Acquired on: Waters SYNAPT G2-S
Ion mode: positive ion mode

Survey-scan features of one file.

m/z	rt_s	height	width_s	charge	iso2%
297.167	185	6.3e2	25	-	-
397.146	185	5.6e2	32	-	-
269.150	188	2.2e3	20	-	-
219.101	188	1.6e3	66	-	-
313.114	188	1.3e3	17	-	-
313.160	188	6.9e2	24	-	-
335.146	188	6.0e2	73	-	-
293.137	193	2.3e3	28	-	-
449.138	193	1.1e3	25	-	-
229.085	193	1.0e3	48	-	-
294.136	193	8.4e2	24	-	-
187.078	193	4.4e2	33	-	-
177.127	193	3.8e2	24	-	-
275.091	196	7.7e2	61	-	-
142.966	196	7.4e2	37	-	-
305.186	201	1.9e3	20	-	-
273.168	201	1.3e3	20	-	-
405.116	201	1.3e3	44	-	-
279.157	201	1.1e3	23	-	-
229.141	201	9.6e2	28	-	-
401.113	201	8.0e2	33	-	-
341.157	201	7.5e2	56	-	-
408.134	201	7.5e2	40	-	-
109.102	201	5.2e2	68	-	-
298.107	201	3.9e2	28	-	-
451.121	201	3.7e2	25	-	-
154.967	201	3.4e2	28	-	-
269.137	205	2.2e3	25	-	-
381.117	205	2.1e3	20	-	-
263.128	205	1.8e3	25	-	-
287.146	205	1.8e3	40	-	-
337.161	205	1.3e3	37	-	-
319.116	205	1.1e3	32	-	-
171.150	205	5.9e2	181	-	-
491.156	205	4.5e2	36	-	-
489.136	205	3.7e2	48	-	-
271.165	208	2.2e3	25	-	-
117.071	208	1.2e3	23	-	-
305.136	208	1.0e3	40	-	-
271.097	208	6.9e2	48	-	-
431.096	208	6.8e2	23	-	-
125.097	208	6.6e2	57	-	-
473.101	208	6.0e2	28	-	-
152.987	208	5.4e2	36	-	-
207.112	208	4.5e2	28	-	-
321.095	213	1.2e3	25	-	-
181.012	213	6.8e2	32	-	-
189.023	213	6.3e2	23	-	-
110.976	213	6.2e2	48	-	-
493.168	213	4.1e2	23	-	-
461.105	216	2.3e3	16	-	-
372.238	216	2.0e3	16	-	-
259.097	216	1.4e3	41	-	-
401.141	216	1.3e3	32	-	-
141.984	216	6.4e2	116	-	-
191.941	221	2.2e3	73	-	-
189.091	221	1.9e3	16	-	-
203.107	221	1.6e3	28	-	-
255.120	221	1.5e3	16	-	-
305.099	225	2.3e3	23	-	-
211.133	225	8.3e2	20	-	-
169.086	225	6.6e2	32	-	-
173.079	225	5.9e2	69	-	-
207.065	225	5.6e2	65	-	-
325.056	225	5.6e2	96	-	-
271.152	229	1.9e3	36	-	-
443.153	229	1.6e3	36	-	-
233.116	229	1.6e3	48	-	-
455.188	229	9.0e2	65	-	-
367.101	229	7.9e2	20	-	-
397.147	233	1.6e3	20	-	-
144.993	236	7.9e2	40	-	-
309.178	236	3.8e2	28	-	-
471.183	241	1.8e3	25	-	-
302.196	241	1.8e3	16	-	-
136.932	241	1.2e3	78	-	-
233.013	241	8.7e2	28	-	-
125.987	241	8.4e2	113	-	-
180.102	241	5.5e2	56	-	-
296.035	241	4.9e2	20	-	-
293.103	241	4.2e2	36	-	-
333.130	245	1.7e3	36	-	-
364.060	245	1.6e3	28	-	-
411.158	245	6.6e2	32	-	-
467.151	245	3.9e2	16	-	-
101.940	245	3.9e2	117	-	-
140.069	249	2.3e3	197	-	-
221.115	249	2.3e3	23	-	-
287.087	249	1.3e3	23	-	-
457.204	249	1.3e3	25	-	-
465.136	249	7.2e2	32	-	-
289.106	249	6.3e2	71	-	-
193.131	249	5.7e2	56	-	-
179.918	249	4.1e2	125	-	-
149.097	253	1.4e3	25	-	-
413.143	253	1.3e3	41	-	-
227.127	253	1.3e3	32	-	-
117.935	253	1.1e3	169	-	-
477.136	253	5.3e2	23	-	-
209.116	258	1.8e3	15	-	-
275.127	258	1.5e3	41	-	-
143.086	258	8.1e2	32	-	-
229.155	258	6.6e2	16	-	-
414.269	258	6.3e2	113	-	-
469.203	261	2.2e3	28	-	-
124.007	261	1.6e3	12	-	-
205.086	261	1.5e3	25	-	-
251.093	261	1.2e3	32	-	-
317.135	261	7.2e2	28	-	-
235.169	261	6.3e2	45	-	-
411.126	261	5.4e2	40	-	-
281.136	261	5.3e2	48	-	-
409.183	265	2.1e3	28	-	-
273.111	265	1.0e3	56	-	-
177.128	265	8.4e2	36	-	-
138.055	265	5.9e2	68	-	-
237.934	265	4.9e2	51	-	-
387.162	269	1.4e3	16	-	-
301.162	269	1.3e3	20	-	-
356.244	269	1.0e3	13	-	-
309.171	269	9.2e2	28	-	-
303.073	269	4.8e2	53	-	-
138.990	269	3.9e2	100	-	-
253.195	273	1.7e3	13	-	-
142.967	273	7.2e2	144	-	-
111.969	273	3.4e2	72	-	-
235.132	277	1.1e3	33	-	-
297.168	277	9.7e2	45	-	-
247.099	281	1.0e3	33	-	-
153.068	281	6.2e2	33	-	-
124.957	281	5.0e2	112	-	-
311.146	281	4.3e2	36	-	-
187.126	281	3.2e2	64	-	-
286.108	281	2.8e2	31	-	-
229.087	286	2.4e3	48	-	-
486.232	286	1.4e3	20	-	-
130.967	286	1.4e3	182	-	-
214.918	286	7.0e2	64	-	-
227.884	286	5.9e2	79	-	-
150.915	286	4.4e2	116	-	-
222.959	286	4.0e2	84	-	-
179.064	286	3.0e2	68	-	-
357.841	286	2.4e2	48	-	-
115.040	286	1.9e2	48	-	-
208.944	289	1.8e3	96	-	-
236.939	289	1.2e3	87	-	-
349.090	289	9.7e2	20	-	-
309.937	289	8.4e2	97	-	-
445.111	289	8.2e2	25	-	-
281.173	289	6.8e2	20	-	-
223.907	289	3.8e2	84	-	-
143.960	289	3.5e2	36	-	-
109.102	289	3.5e2	41	-	-
282.222	289	3.4e2	28	-	-
333.131	293	2.2e3	12	-	-
392.128	293	1.7e3	20	-	-
538.232	293	1.2e3	16	-	-
192.949	293	1.0e3	132	-	-
196.912	293	5.9e2	79	-	-
360.237	293	4.7e2	23	-	-
191.933	293	4.2e2	20	-	-
210.938	293	3.4e2	52	-	-
181.073	293	3.3e2	33	-	-
110.010	293	3.2e2	68	-	-
125.097	297	2.0e3	25	-	-
218.928	297	1.4e3	152	-	-
250.900	297	1.3e3	87	-	-
286.921	297	1.1e3	92	-	-
370.222	297	9.5e2	20	-	-
371.204	297	9.1e2	24	-	-
270.908	297	5.5e2	120	-	-
184.885	297	5.0e2	92	-	-
288.921	297	4.9e2	48	-	-
262.858	297	2.3e2	68	-	-
302.080	297	2.1e2	28	-	-
113.941	297	1.8e2	28	-	-
180.102	301	1.8e3	20	-	-
271.206	301	1.4e3	16	-	-
158.962	301	1.0e3	182	-	-
123.081	301	4.9e2	33	-	-
188.938	301	3.6e2	97	-	-
177.055	301	3.3e2	23	-	-
300.123	301	2.4e2	24	-	-
193.931	301	2.0e2	48	-	-
299.200	305	2.3e3	20	-	-
379.100	305	2.1e3	36	-	-
112.956	305	1.5e3	181	-	-
195.066	305	1.4e3	28	-	-
277.143	305	1.4e3	24	-	-
279.096	305	7.0e2	40	-	-
181.085	305	6.9e2	21	-	-
316.211	305	5.6e2	13	-	-
165.054	305	3.2e2	23	-	-
173.931	305	2.7e2	68	-	-
191.941	309	1.8e3	87	-	-
149.024	309	1.3e3	33	-	-
209.940	309	1.2e3	132	-	-
114.972	309	8.2e2	185	-	-
269.909	309	7.3e2	59	-	-
156.891	309	4.4e2	121	-	-
